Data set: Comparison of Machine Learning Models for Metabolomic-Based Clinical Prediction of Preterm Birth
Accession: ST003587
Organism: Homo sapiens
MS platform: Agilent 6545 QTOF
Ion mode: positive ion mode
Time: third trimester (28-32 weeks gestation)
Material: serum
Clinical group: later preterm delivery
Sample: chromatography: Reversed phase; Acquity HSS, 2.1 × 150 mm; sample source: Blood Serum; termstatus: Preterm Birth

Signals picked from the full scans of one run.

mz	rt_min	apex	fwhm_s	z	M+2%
164.068	3.29	6.8e2	7	-	-
222.144	3.29	3.7e2	4	-	-
211.094	3.30	2.0e3	13	-	-
250.105	3.30	1.8e3	4	1	-
88.952	3.30	3.8e2	2	-	-
213.073	3.31	1.4e3	4	-	-
194.079	3.31	5.8e2	6	-	-
272.135	3.31	3.7e2	3	-	-
209.079	3.31	2.2e3	4	-	-
152.107	3.32	4.1e2	3	-	-
199.058	3.33	9.5e2	7	-	-
243.120	3.33	7.5e2	7	-	-
187.076	3.33	5.8e2	3	-	-
184.132	3.33	4.4e2	4	-	-
197.129	3.33	4.4e2	3	-	-
192.098	3.33	6.5e2	5	-	-
63.003	3.33	3.7e2	7	-	-
225.073	3.34	1.6e3	13	-	-
205.094	3.34	4.7e2	2	-	-
195.112	3.34	3.8e2	3	-	-
195.074	3.34	1.4e3	4	-	-
582.298	3.34	6.8e2	5	-	-
167.997	3.35	6.3e2	3	-	-
238.105	3.35	3.8e2	13	-	-
219.110	3.35	3.6e2	3	-	-
542.293	3.35	1.3e3	3	1	-
351.151	3.35	6.8e2	6	-	-
167.067	3.35	5.1e2	4	-	-
324.141	3.35	4.6e2	3	-	-
180.101	3.35	4.6e2	4	-	-
109.064	3.35	4.4e2	2	-	-
171.063	3.35	4.3e2	7	-	-
247.049	3.36	1.7e3	3	-	-
182.079	3.36	1.2e3	4	-	-
121.539	3.36	8.1e2	2	-	-
145.086	3.36	6.2e2	4	-	-
245.099	3.36	5.4e2	5	-	-
89.530	3.36	4.0e2	2	-	-
293.089	3.36	3.5e2	2	-	-
277.115	3.36	1.2e3	6	-	-
89.940	3.36	3.4e2	30	-	-
367.149	3.37	1.7e3	6	-	-
432.209	3.37	1.2e3	5	1	-
171.099	3.37	1.1e3	3	-	-
334.173	3.37	7.0e2	3	-	-
289.125	3.37	5.3e2	6	-	-
241.069	3.37	5.0e2	4	-	-
445.241	3.37	4.6e2	3	-	-
201.044	3.37	4.4e2	3	-	-
112.532	3.37	3.7e2	2	-	-
367.183	3.38	1.3e3	6	-	-
267.131	3.38	6.0e2	3	-	-
120.531	3.38	3.5e2	2	-	-
184.097	3.38	1.6e3	3	-	-
163.034	3.38	1.2e3	4	-	-
425.188	3.38	1.1e3	2	-	-
215.089	3.38	1.1e3	3	-	-
202.108	3.38	8.9e2	3	-	-
521.333	3.38	5.5e2	3	-	-
170.081	3.39	6.2e2	3	-	-
299.159	3.39	7.1e2	4	-	-
316.162	3.39	5.1e2	4	-	-
437.310	3.39	4.5e2	3	-	-
409.193	3.39	4.2e2	2	-	-
321.141	3.40	1.2e3	3	-	-
289.152	3.40	3.9e2	2	-	-
152.108	3.40	3.7e2	2	-	-
223.108	3.40	2.2e3	4	-	-
267.170	3.40	8.6e2	3	-	-
120.081	3.40	7.0e2	3	-	-
225.122	3.40	6.9e2	3	-	-
156.102	3.40	5.6e2	6	-	-
233.090	3.40	4.3e2	3	-	-
102.091	3.40	3.7e2	3	-	-
187.088	3.41	1.6e3	3	-	-
139.052	3.41	8.8e2	3	-	-
287.109	3.41	8.2e2	6	-	-
323.100	3.41	7.3e2	3	-	-
239.148	3.41	2.2e3	3	-	-
256.175	3.41	6.5e2	3	-	-
307.162	3.41	5.6e2	7	-	-
184.133	3.41	3.8e2	3	-	-
358.182	3.41	3.8e2	2	-	-
203.026	3.42	3.9e2	4	-	-
219.054	3.43	1.3e3	3	-	-
73.065	3.43	7.0e2	4	-	-
89.060	3.43	5.7e2	3	-	-
223.144	3.43	4.4e2	4	-	-
548.379	3.43	4.2e2	8	-	-
144.102	3.43	1.1e3	4	-	-
569.291	3.43	1.0e3	3	-	-
107.541	3.43	6.6e2	3	-	-
259.048	3.43	4.2e2	2	-	-
173.018	3.44	2.1e3	3	-	-
111.044	3.44	1.7e3	3	-	-
167.001	3.44	9.0e2	3	-	-
104.517	3.44	8.3e2	3	-	-
190.084	3.44	5.8e2	2	-	-
126.091	3.44	4.2e2	3	-	-
87.028	3.44	6.3e2	3	-	-
185.012	3.44	6.3e2	4	-	-
205.044	3.44	4.2e2	2	-	-
241.154	3.45	8.8e2	3	-	-
180.063	3.45	6.0e2	5	-	-
216.594	3.45	3.8e2	9	-	-
117.102	3.45	8.7e2	3	-	-
346.173	3.45	4.6e2	6	-	-
542.293	3.46	2.2e3	3	1	-
478.251	3.46	2.1e3	3	1	-
441.331	3.46	1.9e3	3	-	-
203.054	3.46	1.1e3	4	-	-
200.128	3.46	9.4e2	4	-	-
693.365	3.46	6.9e2	2	-	-
395.235	3.46	4.2e2	8	-	-
249.060	3.46	1.5e3	4	-	-
409.188	3.46	1.2e3	3	-	-
289.049	3.46	7.9e2	4	-	-
142.064	3.46	7.8e2	3	-	-
323.157	3.46	5.9e2	4	-	-
299.110	3.46	5.6e2	5	-	-
335.090	3.46	4.6e2	4	-	-
420.210	3.46	3.6e2	2	-	-
130.065	3.47	1.6e3	4	-	-
379.183	3.47	1.6e3	3	1	-
143.072	3.47	1.4e3	3	-	-
302.147	3.47	1.4e3	2	-	-
160.076	3.47	7.4e2	3	-	-
142.538	3.47	5.6e2	3	-	-
228.084	3.47	5.5e2	2	-	-
250.105	3.47	5.1e2	4	-	-
446.241	3.47	4.6e2	7	-	-
267.133	3.47	4.6e2	4	-	-
122.025	3.47	4.1e2	3	-	-
394.233	3.48	1.9e3	9	-	-
270.095	3.48	1.3e3	3	-	-
117.057	3.48	7.5e2	3	-	-
635.324	3.48	4.8e2	2	-	-
507.248	3.48	4.6e2	8	-	-
447.133	3.48	4.5e2	2	-	-
243.045	3.48	3.4e2	2	-	-
431.226	3.48	1.4e3	2	-	-
256.115	3.48	8.4e2	5	-	-
91.054	3.48	3.6e2	3	-	-
515.282	3.49	1.1e3	2	-	-
238.106	3.49	6.6e2	5	-	-
217.067	3.49	4.2e2	3	-	-
464.235	3.49	8.1e2	4	-	-
235.105	3.49	4.2e2	2	-	-
208.096	3.49	3.8e2	5	-	-
200.090	3.50	1.0e3	4	-	-
289.125	3.50	1.5e3	4	-	-
269.099	3.51	8.2e2	14	-	-
321.096	3.51	4.9e2	2	-	-
237.109	3.51	3.5e2	2	-	-
114.091	3.51	2.3e3	3	-	-
172.052	3.51	1.4e3	3	-	-
197.128	3.51	8.7e2	6	-	-
297.093	3.51	6.0e2	6	-	-
321.150	3.51	5.7e2	9	-	-
299.113	3.51	5.1e2	5	-	-
240.122	3.51	4.7e2	4	-	-
174.049	3.51	4.6e2	2	-	-
185.114	3.52	2.1e3	3	-	-
193.084	3.53	2.2e3	4	1	-
236.128	3.53	1.7e3	3	-	-
173.107	3.53	6.3e2	3	-	-
237.159	3.53	6.3e2	3	-	-
259.114	3.53	4.2e2	15	-	-
112.076	3.53	3.7e2	2	-	-
233.063	3.54	1.1e3	3	-	-
397.305	3.54	6.6e2	3	-	-
295.115	3.54	4.5e2	3	-	-
207.107	3.54	4.3e2	3	-	-
255.083	3.54	3.8e2	3	-	-
189.123	3.54	9.2e2	3	-	-
115.075	3.54	5.9e2	3	-	-
253.154	3.54	4.9e2	5	-	-
253.071	3.54	4.2e2	2	-	-
118.943	3.54	3.4e2	4	-	-
445.241	3.55	2.2e3	4	-	-
102.091	3.55	6.1e2	5	-	-
177.051	3.55	4.5e2	4	-	-
281.112	3.55	4.3e2	3	-	-
167.067	3.55	1.2e3	5	-	-
506.245	3.56	2.1e3	3	-	-
418.229	3.56	1.9e3	5	-	-
693.365	3.56	4.7e2	4	-	-
388.183	3.56	3.7e2	4	-	-
404.214	3.56	2.3e3	6	1	-
320.165	3.56	4.8e2	8	-	-
291.132	3.56	4.7e2	8	-	-
325.124	3.56	4.4e2	3	-	-
286.125	3.56	4.2e2	3	-	-
575.303	3.56	4.1e2	3	-	-
94.017	3.56	4.1e2	3	-	-
337.172	3.57	9.6e2	4	-	-
226.015	3.57	7.8e2	3	-	-
96.520	3.57	6.7e2	3	-	-
150.044	3.57	1.9e3	2	-	-
131.036	3.57	1.6e3	3	-	-
